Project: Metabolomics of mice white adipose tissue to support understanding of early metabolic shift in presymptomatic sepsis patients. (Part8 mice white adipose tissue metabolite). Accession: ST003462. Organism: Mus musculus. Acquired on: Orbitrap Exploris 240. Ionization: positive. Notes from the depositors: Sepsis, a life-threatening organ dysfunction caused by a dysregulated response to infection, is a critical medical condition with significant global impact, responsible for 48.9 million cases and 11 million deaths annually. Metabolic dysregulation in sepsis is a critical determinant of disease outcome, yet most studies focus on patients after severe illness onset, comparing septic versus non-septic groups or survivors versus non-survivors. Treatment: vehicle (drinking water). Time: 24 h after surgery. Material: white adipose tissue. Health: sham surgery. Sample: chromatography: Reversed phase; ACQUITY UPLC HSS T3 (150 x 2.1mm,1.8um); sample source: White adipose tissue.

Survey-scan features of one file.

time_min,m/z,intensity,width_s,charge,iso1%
6.43,741.701,1.3e5,3,3,121
6.43,350.207,1.0e5,3,-,-
6.43,211.144,1.0e5,5,-,-
6.43,857.670,7.9e4,3,-,-
6.44,358.222,3.0e5,3,-,-
6.44,129.055,1.8e5,3,-,-
6.44,101.060,1.8e5,4,-,-
6.44,374.239,1.6e5,4,-,-
6.44,279.135,1.5e5,4,1,21
6.44,207.099,6.4e4,3,-,-
6.45,512.300,4.0e5,3,3,81
6.45,202.180,3.1e5,3,-,-
6.45,81.070,2.6e5,3,-,-
6.45,672.010,1.9e5,3,3,73
6.45,127.075,1.7e5,4,-,-
6.45,767.946,1.6e5,3,2,74
6.45,139.075,8.5e4,24,-,-
6.45,292.176,8.2e4,3,-,-
6.45,216.123,7.6e4,3,-,-
6.45,72.044,7.3e4,149,-,-
6.45,122.060,6.5e4,5,-,-
6.47,256.116,6.2e5,3,-,-
6.47,104.071,3.1e5,3,-,-
6.47,156.102,2.7e5,3,-,-
6.47,462.291,1.2e5,4,-,-
6.47,270.191,1.0e5,3,-,-
6.47,188.128,9.1e4,4,-,-
6.47,298.097,9.0e4,3,-,-
6.47,174.112,8.5e4,3,-,-
6.48,583.377,6.1e5,6,2,70
6.48,650.360,3.5e5,3,3,104
6.48,389.588,3.1e5,6,3,38
6.49,371.228,7.7e5,3,-,-
6.49,460.239,2.3e5,3,-,-
6.49,328.197,2.0e5,3,-,-
6.49,573.817,1.7e5,3,2,62
6.49,451.263,1.4e5,3,-,-
6.49,222.149,1.3e5,6,-,-
6.49,245.186,9.7e4,3,-,-
6.49,141.102,7.3e4,83,-,-
6.49,131.961,6.9e4,124,-,-
6.50,430.244,6.2e5,3,1,23
6.50,656.367,2.8e5,3,2,62
6.50,158.118,1.5e5,5,-,-
6.50,263.142,1.0e5,4,-,-
6.50,179.128,9.8e4,7,-,-
6.51,458.309,7.2e5,3,1,20
6.51,185.078,1.4e5,3,-,-
6.51,145.086,1.2e5,4,-,-
6.51,200.128,9.5e4,5,-,-
6.51,218.139,9.0e4,4,-,-
6.51,209.165,6.6e4,3,-,-
6.51,684.356,6.2e4,4,-,-
6.52,414.249,3.4e5,4,-,-
6.52,665.289,1.9e5,3,-,-
6.52,191.128,9.0e4,7,-,-
6.52,115.037,7.3e4,64,-,-
6.52,90.091,7.2e4,65,-,-
6.53,446.260,5.9e5,3,1,22
6.53,265.155,3.7e5,3,-,-
6.53,314.217,1.9e5,3,-,-
6.53,297.191,1.7e5,3,-,-
6.53,160.133,1.2e5,3,-,-
6.54,478.241,2.4e5,3,-,-
6.54,601.288,1.8e5,3,-,-
6.54,99.044,1.7e5,5,-,-
6.54,672.554,1.6e5,3,-,-
6.54,217.107,1.3e5,4,-,-
6.54,681.673,1.2e5,3,-,-
6.54,444.266,1.2e5,3,-,-
6.56,503.325,5.6e5,3,1,28
6.56,372.202,4.1e5,3,-,-
6.56,739.048,3.0e5,2,-,-
6.56,195.088,2.5e5,3,-,-
6.56,248.222,2.3e5,3,-,-
6.56,253.164,2.1e5,3,-,-
6.56,418.265,1.9e5,3,-,-
6.56,739.384,1.7e5,3,-,-
6.56,213.073,1.2e5,3,-,-
6.56,554.789,9.2e4,3,-,-
6.56,554.288,8.1e4,3,-,-
6.56,536.676,6.7e4,3,-,-
6.57,670.592,7.7e5,3,-,-
6.57,252.166,5.9e5,3,2,34
6.57,670.342,5.4e5,3,2,112
6.57,893.453,5.3e5,3,3,135
6.57,671.093,2.6e5,3,-,-
6.57,504.265,2.0e5,3,-,-
6.57,349.217,9.6e4,3,-,-
6.57,197.081,8.6e4,3,-,-
6.57,302.196,8.1e4,5,-,-
6.58,251.139,2.3e5,2,-,-
6.58,332.218,2.2e5,3,-,-
6.58,415.253,1.6e5,3,-,-
6.58,201.123,6.6e4,6,-,-
6.59,818.409,1.6e5,3,-,-
6.59,818.661,1.5e5,3,-,-
6.59,385.136,1.2e5,3,-,-
6.59,177.091,9.5e4,3,-,-
6.59,818.911,7.6e4,3,-,-
6.60,458.309,4.6e5,3,-,-
6.60,245.186,2.6e5,3,-,-
6.60,372.223,2.4e5,3,-,-
6.60,314.217,2.0e5,3,-,-
6.60,230.175,6.6e4,3,-,-
6.61,490.286,5.3e5,3,1,23
6.61,848.766,2.9e5,3,3,134
6.61,497.480,2.9e5,5,2,58
6.61,225.160,2.5e5,3,-,-
6.61,636.827,1.6e5,3,2,94
6.61,582.270,1.5e5,3,-,-
6.61,686.846,1.2e5,3,-,-
6.61,916.130,1.1e5,4,-,-
6.61,155.107,9.9e4,20,-,-
6.61,278.888,7.6e4,64,-,-
6.61,312.165,7.5e4,3,-,-
6.61,782.330,7.0e4,3,-,-
6.62,187.096,3.8e5,3,-,-
6.62,401.287,3.5e5,3,-,-
6.62,478.266,1.8e5,3,3,58
6.62,407.236,1.7e5,3,-,-
6.62,111.080,1.4e5,12,-,-
6.62,123.080,1.3e5,4,-,-
6.62,209.078,1.2e5,3,-,-
6.62,151.075,9.9e4,3,-,-
6.62,204.123,8.8e4,3,-,-
6.62,99.080,7.9e4,13,-,-
6.62,87.080,7.7e4,30,-,-
6.62,782.107,7.0e4,3,-,-
6.64,761.445,3.8e5,3,3,124
6.64,853.772,3.0e5,3,-,-
6.64,393.755,1.9e5,3,-,-
6.64,314.850,1.3e5,61,-,-
6.64,314.175,1.2e5,3,-,-
6.64,186.112,7.3e4,3,-,-
6.65,334.223,4.1e5,3,-,-
6.65,262.165,3.7e5,4,-,-
6.65,640.581,2.3e5,3,-,-
6.65,462.291,1.4e5,3,-,-
6.66,864.198,2.7e5,4,-,-
6.67,125.013,5.6e5,3,-,-
6.67,534.312,5.2e5,3,-,-
6.67,863.945,3.9e5,3,2,85
6.67,604.984,3.9e5,3,-,-
6.67,728.920,3.1e5,3,-,-
6.67,304.175,2.3e5,29,-,-
6.67,728.669,1.9e5,4,-,-
6.67,198.160,1.6e5,4,-,-
6.67,97.101,1.5e5,5,-,-
6.67,215.093,1.5e5,71,-,-
6.68,856.213,7.1e5,3,2,63
6.68,856.464,6.1e5,4,-,-
6.68,181.059,5.8e5,3,-,-
6.68,260.081,4.2e5,3,-,-
6.68,483.646,4.1e5,7,3,103
6.68,223.154,3.5e5,5,-,-
6.68,163.977,2.9e5,154,-,-
6.68,94.525,2.9e5,3,-,-
6.68,94.553,2.9e5,3,-,-
6.68,203.086,2.8e5,3,-,-
6.68,208.133,2.2e5,5,-,-
6.68,158.096,1.6e5,7,-,-
6.68,146.081,1.3e5,105,-,-
6.69,828.708,4.2e5,4,2,98
6.69,143.107,3.0e5,21,-,-
6.69,663.369,2.2e5,4,-,-
6.69,199.126,1.7e5,19,-,-
6.69,419.315,1.2e5,7,-,-
6.69,123.092,7.9e4,20,-,-
6.70,583.311,5.5e5,2,-,-
6.70,643.933,4.0e5,2,-,-
6.70,724.967,2.4e5,5,2,66
6.71,267.180,4.1e5,7,-,-
6.71,643.732,3.8e5,3,-,-
6.71,412.210,3.3e5,3,-,-
6.71,643.532,2.7e5,3,-,-
6.71,165.091,2.3e5,7,-,-
6.71,893.231,1.3e5,3,-,-
6.71,115.037,8.4e4,4,-,-
6.71,223.094,7.5e4,8,-,-
6.72,887.234,6.8e5,3,1,83
6.72,710.189,5.2e5,3,-,-
6.72,710.391,5.0e5,3,-,-
6.72,167.107,4.5e5,11,-,-
6.72,73.065,4.1e5,3,-,-
6.72,710.590,4.0e5,3,-,-
6.72,710.791,2.8e5,3,-,-
6.72,149.117,1.8e5,3,-,-
6.72,85.065,1.1e5,11,-,-
6.72,344.228,1.0e5,12,-,-
6.72,136.062,7.0e4,3,-,-
6.73,275.113,7.9e5,7,1,14
6.73,186.149,7.3e5,3,-,-
6.73,713.422,6.1e5,3,1,47
6.73,315.105,5.8e5,6,1,14
6.73,240.181,4.5e5,2,-,-
6.73,578.338,4.1e5,3,-,-
6.73,393.755,2.9e5,5,2,59
6.73,83.086,8.7e4,11,-,-
6.73,121.101,8.1e4,11,-,-
6.73,213.160,7.7e4,11,-,-
6.73,211.094,7.6e4,9,-,-
6.73,114.055,6.2e4,7,-,-
6.75,306.191,3.7e5,3,-,-
6.75,808.168,2.6e5,3,-,-
6.75,807.918,2.3e5,3,-,-
6.75,808.667,9.8e4,3,-,-
6.75,271.115,9.7e4,3,-,-
6.75,72.044,6.5e4,7,-,-
6.76,340.260,6.0e5,3,-,-
6.76,206.154,5.2e5,3,-,-
6.76,123.117,4.5e5,3,-,-
6.76,310.150,3.6e5,5,-,-
6.76,849.474,2.7e5,3,-,-
6.76,209.115,2.6e5,4,-,-
6.76,683.337,2.1e5,3,3,118
6.76,169.122,1.5e5,4,-,-
6.76,151.112,1.2e5,5,-,-
6.77,293.132,2.5e5,5,-,-
6.77,460.275,2.1e5,3,-,-
6.77,578.851,1.4e5,3,-,-
6.78,193.143,5.6e5,5,1,12
6.78,233.102,4.8e5,4,-,-
6.78,617.305,4.0e5,3,-,-
6.78,279.170,3.7e5,3,-,-
6.78,293.123,2.2e5,5,-,-
6.78,782.957,1.6e5,3,-,-
6.78,783.096,1.4e5,3,-,-
6.78,128.071,9.6e4,11,-,-
6.78,158.118,8.2e4,6,-,-
6.78,156.102,6.5e4,6,-,-
6.79,346.324,3.9e5,3,3,86
6.79,215.125,3.1e5,6,-,-
6.79,738.623,2.4e5,3,-,-
6.79,789.609,1.4e5,3,-,-
6.79,789.383,1.4e5,4,-,-
6.79,738.373,1.2e5,3,-,-
6.79,402.269,1.2e5,5,-,-
6.79,117.070,7.4e4,6,-,-
6.79,203.080,6.6e4,6,-,-
6.79,179.107,6.3e4,7,-,-
6.79,255.232,6.3e4,9,-,-
6.80,559.292,7.2e5,3,-,-
6.80,559.493,6.2e5,3,-,-
6.80,559.092,6.1e5,3,-,-
6.80,764.411,4.9e5,3,2,80
6.80,712.343,4.4e5,2,-,-
6.80,704.359,4.2e5,3,-,-
6.80,712.093,4.0e5,3,2,91
6.80,559.693,3.9e5,3,-,-
6.80,704.108,3.4e5,2,2,126
6.80,607.346,3.2e5,3,-,-
6.80,117.091,2.6e5,9,-,-
6.80,938.475,2.5e5,3,3,118
6.80,949.120,2.2e5,3,-,-
6.80,703.732,1.5e5,3,-,-
6.80,875.811,8.3e4,3,-,-
6.80,101.096,6.4e4,9,-,-
6.81,515.214,5.0e5,3,-,-
6.81,88.022,2.2e5,3,-,-
6.81,188.093,2.1e5,3,-,-
6.81,328.233,2.0e5,3,-,-
6.81,311.207,1.8e5,4,-,-
6.81,720.808,1.2e5,3,-,-
6.81,116.071,1.2e5,34,-,-
6.81,109.065,8.8e4,10,-,-
6.81,86.060,7.3e4,9,-,-
6.82,792.091,2.2e5,3,2,71
6.82,504.302,2.2e5,3,-,-
6.82,143.070,1.4e5,5,-,-
6.82,622.301,1.1e5,4,-,-
6.82,880.435,1.0e5,4,-,-
6.82,720.538,9.3e4,5,-,-
6.82,102.128,8.7e4,9,-,-
6.83,703.393,3.9e5,5,-,-
6.83,249.127,3.6e5,3,-,-
6.83,304.696,2.5e5,3,-,-
6.83,803.302,2.4e5,3,-,-
6.83,792.389,1.7e5,3,-,-
6.83,350.217,1.5e5,3,-,-
6.83,787.119,8.8e4,3,-,-
6.83,184.133,8.6e4,11,-,-
6.83,217.068,7.0e4,9,-,-
6.84,279.170,6.3e5,3,1,18
6.84,604.009,5.2e5,3,3,108
6.84,803.589,3.6e5,3,-,-
6.84,153.091,3.2e5,6,-,-
6.84,152.107,3.1e5,3,-,-
6.84,803.446,3.0e5,5,-,-
6.84,202.144,2.8e5,3,-,-
6.84,803.876,2.8e5,4,-,-
6.84,703.266,2.6e5,3,-,-
6.84,125.096,2.5e5,21,-,-
6.84,135.080,1.9e5,4,-,-
6.84,142.123,1.7e5,3,-,-
6.84,937.016,1.4e5,3,3,96
6.84,692.409,1.1e5,3,-,-
6.84,271.116,8.3e4,3,-,-
6.84,182.118,7.6e4,3,-,-
6.84,93.070,7.5e4,9,-,-
6.86,780.789,6.4e5,3,-,-
6.86,780.889,6.3e5,3,-,-
6.86,867.320,5.4e5,3,-,-
6.86,803.733,3.3e5,3,-,-
6.86,232.154,3.2e5,3,-,-
6.86,733.713,2.5e5,3,3,101
6.86,804.017,2.0e5,3,-,-
6.86,211.133,2.0e5,29,-,-
6.86,214.144,2.0e5,3,-,-
6.86,780.389,1.9e5,3,-,-
6.86,703.516,1.7e5,3,-,-
6.86,703.141,1.5e5,3,-,-
6.86,154.123,1.4e5,5,-,-
6.86,83.060,1.1e5,12,-,-
6.86,229.143,9.8e4,3,-,-
6.86,205.988,9.5e4,11,-,-
6.86,283.175,8.7e4,12,-,-
6.86,446.296,8.4e4,5,-,-
6.86,67.054,6.8e4,3,-,-
6.87,173.117,7.5e5,4,-,-
6.87,867.208,5.2e5,2,3,86
6.87,780.489,4.1e5,3,2,84
6.87,781.089,3.9e5,3,-,-
6.87,867.097,3.8e5,3,3,166
6.87,867.654,2.8e5,4,-,-
6.87,709.901,2.5e5,3,-,-
6.87,242.115,8.9e4,3,-,-
6.87,278.888,7.8e4,11,-,-
6.88,326.709,5.2e5,3,-,-
6.88,109.101,5.0e5,5,-,-
6.88,364.225,2.6e5,3,-,-
6.88,755.290,2.1e5,4,-,-
6.88,187.133,1.8e5,3,-,-
6.88,755.372,1.7e5,3,-,-
6.88,287.148,1.2e5,5,-,-
6.88,255.120,1.1e5,8,-,-
6.89,786.084,3.8e5,4,-,-
6.89,163.039,3.7e5,3,-,-
6.89,864.970,3.2e5,3,-,-
6.89,149.023,3.1e5,3,-,-
6.89,785.852,2.9e5,3,-,-
6.89,786.160,2.7e5,5,-,-
6.89,729.936,1.9e5,3,-,-
6.89,372.259,1.7e5,5,-,-
6.89,786.384,1.3e5,3,-,-
6.89,116.107,8.8e4,11,-,-
6.90,241.068,4.2e5,3,-,-
6.90,786.009,2.8e5,3,-,-
6.90,865.063,2.4e5,3,-,-
6.90,111.092,1.8e5,82,-,-
6.90,718.720,1.7e5,4,-,-
6.90,851.424,1.5e5,3,-,-
6.90,785.777,1.4e5,3,-,-
6.90,123.055,1.1e5,12,-,-
6.91,245.150,6.2e5,3,-,-
6.91,140.107,4.7e5,3,-,-
6.91,95.085,4.6e5,7,-,-
6.91,807.172,4.0e5,3,-,-
6.91,807.249,3.9e5,4,-,-
6.91,807.092,3.6e5,3,-,-
6.91,749.589,3.5e5,3,-,-
6.91,792.805,3.2e5,3,-,-
6.91,807.018,2.8e5,6,-,-
6.91,792.977,2.7e5,5,-,-
6.91,806.940,1.9e5,4,-,-
6.92,234.134,6.7e5,3,-,-
6.92,696.438,6.1e5,3,-,-
6.92,348.722,5.9e5,3,-,-
6.92,357.236,4.8e5,3,-,-
6.92,239.089,2.8e5,3,-,-
6.92,155.070,2.4e5,4,-,-
6.92,689.964,2.3e5,3,-,-
6.92,237.170,1.7e5,7,-,-
6.92,111.044,1.6e5,5,-,-
6.92,199.096,1.5e5,7,-,-
6.93,245.186,6.9e5,4,-,-
6.93,836.923,6.8e5,3,2,146
6.93,785.086,4.4e5,3,-,-
6.93,372.189,4.3e5,3,-,-
6.93,910.457,3.4e5,4,-,-
6.93,686.722,3.2e5,3,3,115
6.93,785.420,2.6e5,3,-,-
6.93,185.128,2.4e5,3,-,-
6.93,802.758,1.0e5,5,-,-
6.93,102.091,1.0e5,25,-,-
6.94,619.327,7.9e5,3,-,-
6.94,825.433,4.8e5,3,3,132
6.94,298.162,3.6e5,3,-,-
6.94,733.086,3.3e5,3,3,162
6.94,87.044,2.8e5,3,-,-
6.94,72.081,1.6e5,47,-,-
6.96,379.249,6.2e5,3,-,-
6.96,294.179,5.0e5,3,-,-
6.96,498.804,5.0e5,5,2,58
6.96,227.175,4.9e5,3,-,-
6.96,272.197,3.5e5,2,-,-
6.96,812.757,3.4e5,3,3,90
6.96,740.465,3.4e5,2,-,-
6.96,370.736,3.2e5,3,-,-
6.96,73.651,3.1e5,3,-,-
